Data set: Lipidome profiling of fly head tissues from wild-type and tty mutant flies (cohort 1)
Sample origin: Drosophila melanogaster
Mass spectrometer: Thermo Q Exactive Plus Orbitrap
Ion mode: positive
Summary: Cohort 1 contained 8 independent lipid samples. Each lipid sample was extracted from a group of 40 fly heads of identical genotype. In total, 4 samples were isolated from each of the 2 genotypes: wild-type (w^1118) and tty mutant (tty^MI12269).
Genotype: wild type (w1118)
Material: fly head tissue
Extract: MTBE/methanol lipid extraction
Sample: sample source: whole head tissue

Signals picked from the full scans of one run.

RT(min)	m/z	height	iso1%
11.11	459.347	1.6e5	31
11.11	436.264	8.7e4	44
11.11	568.192	5.0e4	-
11.12	300.290	1.5e5	-
11.12	305.245	1.1e5	-
11.12	470.421	7.6e4	-
11.12	354.270	6.7e4	-
11.13	464.295	2.5e5	-
11.13	337.307	1.1e5	24
11.13	332.352	5.0e4	-
11.14	366.324	6.9e4	-
11.14	441.300	5.2e4	-
11.15	676.455	6.4e4	-
11.15	512.447	1.6e5	37
11.15	433.308	7.5e4	-
11.15	424.283	7.0e4	-
11.15	456.384	6.8e4	42
11.16	519.489	5.2e5	37
11.16	408.309	3.8e5	-
11.16	365.320	2.3e5	-
11.17	498.431	2.0e5	40
11.17	488.451	7.1e4	-
11.18	473.432	4.2e5	30
11.18	350.306	7.9e4	-
11.18	417.369	7.7e4	-
11.19	431.385	4.4e5	28
11.19	436.400	1.0e5	-
11.19	459.416	7.8e4	-
11.19	539.295	5.6e4	42
11.20	487.447	2.5e5	-
11.20	360.347	1.8e5	24
11.20	341.269	6.3e4	-
11.21	365.303	5.4e4	-
11.21	317.305	5.4e4	-
11.22	623.448	1.0e5	-
11.25	622.444	2.6e5	-
11.26	346.368	2.5e5	-
11.26	510.356	1.5e5	30
11.28	351.323	4.4e5	23
11.28	418.389	6.5e4	-
11.29	374.327	1.2e5	24
11.29	347.371	5.9e4	-
11.30	923.324	2.9e5	61
11.30	400.415	5.6e4	-
11.30	992.328	5.4e4	62
11.31	315.232	1.1e5	29
11.32	975.483	7.7e4	-
11.32	944.444	6.4e4	68
11.32	436.373	5.2e4	36
11.33	392.318	6.9e4	-
11.34	958.457	2.4e5	61
11.34	933.435	5.3e4	-
11.34	916.410	2.8e5	61
11.34	407.348	1.8e5	-
11.34	434.376	1.7e5	-
11.34	943.421	1.4e5	47
11.34	526.411	1.2e5	-
11.34	467.409	8.0e4	-
11.34	486.371	6.9e4	33
11.35	904.872	3.9e5	120
11.35	335.331	3.3e5	-
11.35	383.352	2.0e5	-
11.35	371.308	1.4e5	-
11.35	399.326	7.9e4	-
11.36	907.852	2.4e5	30
11.36	688.500	1.8e5	-
11.36	693.455	7.1e4	-
11.37	334.310	3.0e5	26
11.37	932.432	2.8e5	-
11.37	317.320	1.7e5	-
11.37	582.413	1.5e5	33
11.37	830.482	1.4e5	43
11.37	399.266	8.8e4	29
11.37	423.344	7.4e4	-
11.37	500.386	6.4e4	-
11.37	356.292	5.6e4	-
11.37	452.870	5.4e4	-
11.38	408.342	2.1e5	24
11.38	372.311	5.1e4	-
11.38	384.355	5.0e4	-
11.39	411.300	3.0e5	29
11.39	343.284	2.0e5	24
11.39	355.216	1.2e5	-
11.39	336.334	1.1e5	-
11.39	306.277	9.2e4	-
11.39	689.503	6.9e4	-
11.39	814.560	5.0e4	-
11.40	906.406	6.2e4	-
11.40	417.336	6.1e4	-
11.40	332.292	4.0e5	21
11.40	365.136	2.3e5	21
11.40	365.266	9.4e4	-
11.41	407.294	1.9e5	29
11.41	355.368	7.2e4	-
11.41	309.315	6.1e4	-
11.41	798.565	5.3e4	68
11.42	301.211	3.5e5	18
11.42	478.178	3.2e5	-
11.42	371.101	1.2e5	23
11.42	335.256	1.1e5	20
